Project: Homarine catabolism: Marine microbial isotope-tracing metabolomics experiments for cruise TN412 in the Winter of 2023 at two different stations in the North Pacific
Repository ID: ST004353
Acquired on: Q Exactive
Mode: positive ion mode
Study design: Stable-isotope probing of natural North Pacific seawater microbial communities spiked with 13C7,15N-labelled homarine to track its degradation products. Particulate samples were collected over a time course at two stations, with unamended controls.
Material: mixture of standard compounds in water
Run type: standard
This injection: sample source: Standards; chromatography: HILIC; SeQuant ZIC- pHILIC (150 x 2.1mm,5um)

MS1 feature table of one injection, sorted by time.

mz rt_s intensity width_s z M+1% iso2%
97.089 467 2.7e4 14 - - -
147.080 468 3.0e4 9 - - -
89.060 470 2.9e4 7 - - -
445.165 471 4.2e4 10 - - -
128.954 471 4.2e4 11 - - -
164.136 472 3.8e4 11 - - -
196.080 472 2.7e4 12 - - -
399.109 473 5.4e4 22 - - -
248.170 473 4.6e4 14 - - -
120.972 473 3.6e4 7 - - -
185.077 473 3.1e4 6 - - -
88.051 473 2.9e4 23 - - -
167.107 473 2.7e4 5 - - -
112.200 473 2.7e4 13 - - -
341.104 474 1.0e5 14 - - -
257.153 474 8.9e4 12 - - -
282.062 474 4.4e4 6 - - -
116.071 474 4.3e4 6 - - -
228.232 474 3.6e4 11 - - -
233.112 474 3.6e4 12 - - -
103.055 474 3.0e4 7 - - -
172.097 474 3.0e4 6 - - -
625.098 475 1.1e5 12 - - -
374.024 475 7.0e4 7 - - -
383.400 475 5.5e4 23 - - -
338.056 475 4.8e4 17 - - -
109.102 475 4.6e4 18 - - -
163.075 475 4.4e4 12 - - -
217.107 475 4.0e4 13 - - -
423.183 475 3.9e4 8 - - -
111.117 475 3.0e4 11 - - -
149.060 475 2.8e4 9 - - -
89.071 476 1.1e5 4 - - -
136.062 476 1.0e5 22 - - -
103.087 476 9.0e4 20 - - -
100.040 476 8.9e4 17 - - -
111.056 476 8.2e4 11 - - -
195.088 476 8.0e4 9 - - -
166.098 476 7.4e4 11 - - -
168.069 476 7.0e4 15 - - -
95.044 476 6.2e4 41 - - -
198.124 476 6.2e4 5 - - -
236.113 476 6.1e4 9 - - -
143.049 476 6.0e4 33 - - -
109.076 476 5.9e4 5 - - -
182.104 476 5.0e4 6 - - -
329.280 476 4.7e4 11 - - -
142.052 476 4.2e4 18 - - -
226.053 476 3.9e4 7 - - -
245.150 476 3.4e4 6 - - -
160.097 476 3.3e4 10 - - -
72.045 476 3.0e4 13 - - -
123.100 476 3.0e4 4 - - -
371.086 476 2.4e4 8 - - -
352.042 477 9.5e4 18 - - -
659.112 477 7.5e4 15 - - -
293.053 477 6.2e4 10 - - -
118.420 477 5.0e4 5 - - -
452.093 477 4.7e4 9 - - -
475.109 477 4.5e4 13 - - -
261.121 477 3.8e4 15 - - -
183.028 477 3.8e4 16 - - -
270.148 479 2.9e4 16 - - -
83.015 480 5.4e4 26 - - -
166.050 480 4.5e4 11 - - -
291.068 480 4.1e4 14 - - -
277.088 480 3.3e4 15 - - -
332.064 481 1.0e5 17 - - -
227.187 482 3.2e4 6 - - -
126.092 483 4.8e4 30 - - -
117.754 484 9.4e4 13 - - -
118.420 484 8.6e4 12 - - -
235.165 484 6.8e4 9 - - -
118.019 486 6.3e4 6 - - -
226.053 486 5.8e4 16 - - -
274.274 486 5.4e4 48 - - -
215.088 486 5.4e4 20 - - -
279.159 486 4.5e4 30 - - -
118.154 487 8.7e4 7 - - -
91.042 487 5.5e4 32 - - -
60.064 488 7.1e4 20 - - -
89.108 488 5.8e4 22 - - -
248.170 488 4.8e4 16 - - -
198.185 488 4.7e4 26 - - -
241.003 488 4.2e4 6 - - -
177.055 489 5.4e4 45 - - -
207.009 489 5.2e4 10 - - -
223.096 489 3.7e4 36 - - -
269.101 490 9.2e4 18 - - -
372.126 490 6.6e4 19 - - -
89.071 490 4.2e4 43 - - -
356.122 491 1.0e5 12 - - -
312.068 492 2.9e4 8 - - -
227.088 493 6.6e4 11 - - -
118.123 493 4.7e4 13 - - -
267.068 493 3.4e4 8 - - -
154.086 493 3.4e4 5 - - -
501.174 493 9.7e4 14 - - -
206.102 493 7.4e4 9 - - -
326.157 494 8.6e4 15 - - -
78.034 494 7.5e4 15 - - -
379.147 494 5.4e4 14 - - -
141.113 494 4.6e4 8 - - -
115.095 494 3.4e4 20 - - -
87.045 494 2.5e4 7 - - -
153.041 495 1.1e5 20 - - -
174.039 495 9.6e4 14 - - -
165.051 495 4.3e4 11 - - -
313.143 495 4.1e4 27 - - -
159.030 495 4.0e4 32 - - -
573.157 495 3.7e4 7 - - -
261.121 495 3.2e4 7 - - -
313.162 495 3.1e4 14 - - -
479.192 496 9.4e4 13 - - -
106.029 496 5.2e4 13 - - -
164.136 496 4.5e4 13 - - -
145.047 496 4.4e4 10 - - -
148.039 496 2.7e4 6 - - -
210.058 497 6.5e4 26 - - -
331.112 497 5.7e4 15 - - -
257.267 497 3.8e4 30 - - -
112.421 497 3.0e4 7 - - -
293.015 498 5.0e4 6 - - -
193.083 498 3.5e4 10 - - -
150.027 498 3.4e4 108 - - -
171.138 498 3.2e4 30 - - -
98.097 499 1.1e5 194 - - -
271.033 499 1.1e5 8 - - -
583.197 500 8.6e4 9 - - -
195.123 500 3.5e4 8 - - -
88.051 500 3.4e4 23 - - -
130.086 500 2.7e4 29 - - -
166.050 501 4.3e4 58 - - -
222.113 501 3.4e4 29 - - -
66.035 501 2.3e4 7 - - -
153.091 501 2.2e4 5 - - -
168.069 502 1.0e5 7 - - -
151.097 502 9.4e4 7 - - -
111.092 502 8.7e4 4 - - -
122.071 502 8.0e4 10 - - -
117.066 502 6.5e4 8 - - -
138.049 502 5.6e4 11 - - -
165.114 502 5.2e4 8 - - -
230.248 502 4.9e4 12 - - -
256.166 502 4.7e4 76 - - -
176.093 502 4.3e4 10 - - -
101.108 502 4.1e4 16 - - -
109.076 502 3.9e4 6 - - -
117.102 502 3.5e4 23 - - -
141.066 502 3.4e4 6 - - -
236.113 502 3.0e4 6 - - -
226.108 502 2.9e4 12 - - -
365.207 502 2.9e4 24 - - -
97.040 502 2.9e4 5 - - -
170.970 503 9.2e4 11 - - -
191.111 503 6.3e4 70 - - -
296.956 503 4.6e4 6 - - -
561.215 503 4.3e4 11 - - -
196.080 503 4.0e4 18 - - -
154.086 503 2.6e4 9 - - -
190.002 503 8.2e4 12 - - -
315.158 503 7.9e4 35 - - -
355.171 503 5.8e4 19 - - -
292.001 503 5.5e4 6 - - -
442.086 503 5.2e4 14 - - -
269.089 503 4.6e4 16 - - -
316.000 503 3.8e4 8 - - -
360.063 503 3.2e4 8 - - -
85.077 504 8.2e4 5 - - -
208.013 504 4.4e4 8 - - -
271.008 504 4.2e4 12 - - -
114.128 504 3.0e4 15 - - -
142.123 504 2.4e4 13 - - -
95.019 504 2.3e4 11 - - -
609.212 505 1.1e5 14 - - -
67.055 505 4.8e4 58 - - -
111.067 505 4.0e4 25 - - -
269.974 505 3.7e4 10 - - -
343.295 505 3.1e4 14 - - -
108.081 505 2.7e4 12 - - -
169.122 505 2.6e4 18 - - -
229.994 506 5.2e4 12 - - -
226.180 506 4.1e4 8 - - -
367.207 508 3.6e4 17 - - -
357.099 508 2.5e4 19 - - -
291.069 508 2.5e4 9 - - -
111.117 508 2.3e4 17 - - -
195.123 508 2.1e4 6 - - -
358.116 509 3.6e4 13 - - -
164.136 509 2.6e4 16 - - -
115.076 509 2.4e4 9 - - -
129.066 509 2.4e4 6 - - -
60.058 510 2.7e4 16 - - -
126.041 510 2.5e4 6 - - -
65.027 511 2.3e4 10 - - -
332.074 512 1.1e5 17 - - -
352.171 512 9.9e4 23 - - -
399.109 512 6.4e4 33 - - -
398.185 512 4.9e4 14 - - -
248.170 512 4.8e4 9 - - -
